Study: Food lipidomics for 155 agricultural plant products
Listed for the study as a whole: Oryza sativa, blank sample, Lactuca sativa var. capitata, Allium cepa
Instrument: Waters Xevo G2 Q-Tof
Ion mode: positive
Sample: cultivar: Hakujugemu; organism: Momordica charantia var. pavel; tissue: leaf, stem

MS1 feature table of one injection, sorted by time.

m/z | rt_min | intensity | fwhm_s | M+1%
142.120 | 12.57 | 3.5e2 | 3 | -
712.478 | 12.57 | 4.8e2 | 2 | -
207.159 | 12.58 | 5.2e2 | 1 | -
573.491 | 12.58 | 4.2e2 | 2 | -
690.532 | 12.58 | 3.9e2 | 3 | -
199.164 | 12.58 | 5.7e2 | 3 | -
183.148 | 12.59 | 7.2e2 | 7 | -
427.380 | 12.59 | 7.1e2 | 5 | -
128.106 | 12.59 | 1.2e3 | 7 | -
197.165 | 12.59 | 3.3e2 | 2 | -
170.128 | 12.60 | 1.4e3 | 5 | -
149.026 | 12.60 | 5.8e2 | 2 | -
450.353 | 12.60 | 4.3e2 | 1 | -
158.151 | 12.60 | 4.0e2 | 1 | -
718.544 | 12.60 | 3.3e2 | 2 | -
695.466 | 12.60 | 3.9e2 | 2 | -
279.154 | 12.60 | 3.4e2 | 4 | -
139.123 | 12.61 | 7.2e2 | 2 | -
710.469 | 12.61 | 6.0e2 | 1 | -
436.350 | 12.61 | 5.6e2 | 2 | -
151.120 | 12.61 | 5.1e2 | 2 | -
872.577 | 12.61 | 3.3e2 | 2 | -
169.134 | 12.61 | 1.5e3 | 11 | -
871.592 | 12.61 | 4.9e2 | 3 | -
137.108 | 12.61 | 3.4e2 | 3 | -
190.958 | 12.62 | 9.0e2 | 4 | -
710.484 | 12.62 | 5.0e2 | 2 | -
114.092 | 12.62 | 8.3e2 | 4 | -
111.087 | 12.62 | 6.4e2 | 2 | -
155.117 | 12.62 | 5.4e2 | 1 | -
756.561 | 12.63 | 4.2e2 | 2 | -
450.345 | 12.63 | 5.2e2 | 2 | -
156.139 | 12.63 | 3.9e2 | 2 | -
575.488 | 12.63 | 3.5e2 | 2 | -
694.450 | 12.64 | 3.7e2 | 2 | -
693.438 | 12.64 | 5.3e2 | 3 | -
392.284 | 12.66 | 3.4e2 | 5 | -
690.508 | 12.67 | 8.2e2 | 9 | 44
142.119 | 12.67 | 4.6e2 | 1 | -
170.134 | 12.67 | 6.9e2 | 1 | -
171.140 | 12.67 | 6.1e2 | 4 | -
391.282 | 12.68 | 1.2e3 | 1 | -
695.456 | 12.68 | 4.4e2 | 3 | -
183.143 | 12.68 | 4.4e2 | 2 | -
118.087 | 12.68 | 4.2e2 | 2 | -
184.144 | 12.68 | 4.1e2 | 2 | -
671.473 | 12.69 | 4.3e2 | 2 | -
715.434 | 12.70 | 3.5e2 | 4 | -
111.092 | 12.70 | 1.0e3 | 9 | -
149.022 | 12.70 | 7.3e2 | 2 | -
151.123 | 12.70 | 7.1e2 | 5 | -
283.176 | 12.71 | 5.1e2 | 1 | -
756.553 | 12.71 | 3.8e2 | 2 | -
693.453 | 12.71 | 8.6e2 | 5 | -
711.489 | 12.71 | 5.6e2 | 1 | -
155.117 | 12.71 | 5.1e2 | 3 | -
241.205 | 12.71 | 4.0e2 | 1 | -
693.430 | 12.72 | 3.8e2 | 2 | -
717.447 | 12.72 | 3.6e2 | 4 | -
691.516 | 12.73 | 5.3e2 | 3 | -
149.024 | 12.73 | 4.4e2 | 4 | -
125.104 | 12.73 | 4.0e2 | 3 | -
710.473 | 12.74 | 6.9e2 | 2 | 49
129.101 | 12.74 | 5.6e2 | 2 | -
156.139 | 12.74 | 4.8e2 | 2 | -
690.501 | 12.74 | 1.0e3 | 2 | -
128.107 | 12.74 | 1.0e3 | 2 | -
188.956 | 12.74 | 9.7e2 | 5 | -
183.152 | 12.76 | 4.5e2 | 2 | -
711.467 | 12.76 | 4.7e2 | 5 | -
714.520 | 12.78 | 6.7e2 | 5 | -
139.124 | 12.78 | 4.1e2 | 2 | -
718.516 | 12.78 | 3.5e2 | 2 | -
573.488 | 12.78 | 3.4e2 | 3 | -
151.123 | 12.78 | 4.8e2 | 2 | -
717.532 | 12.78 | 3.8e2 | 2 | -
713.481 | 12.78 | 3.5e2 | 5 | -
689.497 | 12.79 | 9.0e2 | 4 | -
113.072 | 12.79 | 4.1e2 | 2 | -
128.108 | 12.79 | 8.0e2 | 8 | -
190.956 | 12.79 | 7.1e2 | 2 | -
207.160 | 12.79 | 4.0e2 | 3 | -
716.523 | 12.80 | 6.4e2 | 7 | -
156.141 | 12.80 | 4.6e2 | 3 | -
574.498 | 12.80 | 4.3e2 | 2 | 57
573.499 | 12.81 | 5.9e2 | 2 | -
171.151 | 12.81 | 6.5e2 | 5 | -
188.959 | 12.82 | 7.3e2 | 2 | -
205.081 | 12.82 | 4.7e2 | 2 | -
712.492 | 12.82 | 1.0e3 | 4 | 41
137.108 | 12.83 | 3.5e2 | 3 | -
671.469 | 12.83 | 3.9e2 | 4 | -
158.154 | 12.84 | 4.1e2 | 3 | -
712.499 | 12.85 | 8.6e2 | 3 | -
183.152 | 12.85 | 4.9e2 | 2 | -
111.095 | 12.85 | 4.3e2 | 6 | -
149.027 | 12.85 | 4.2e2 | 2 | -
169.135 | 12.87 | 9.1e2 | 4 | -
207.161 | 12.87 | 5.0e2 | 2 | -
132.103 | 12.87 | 3.7e2 | 3 | -
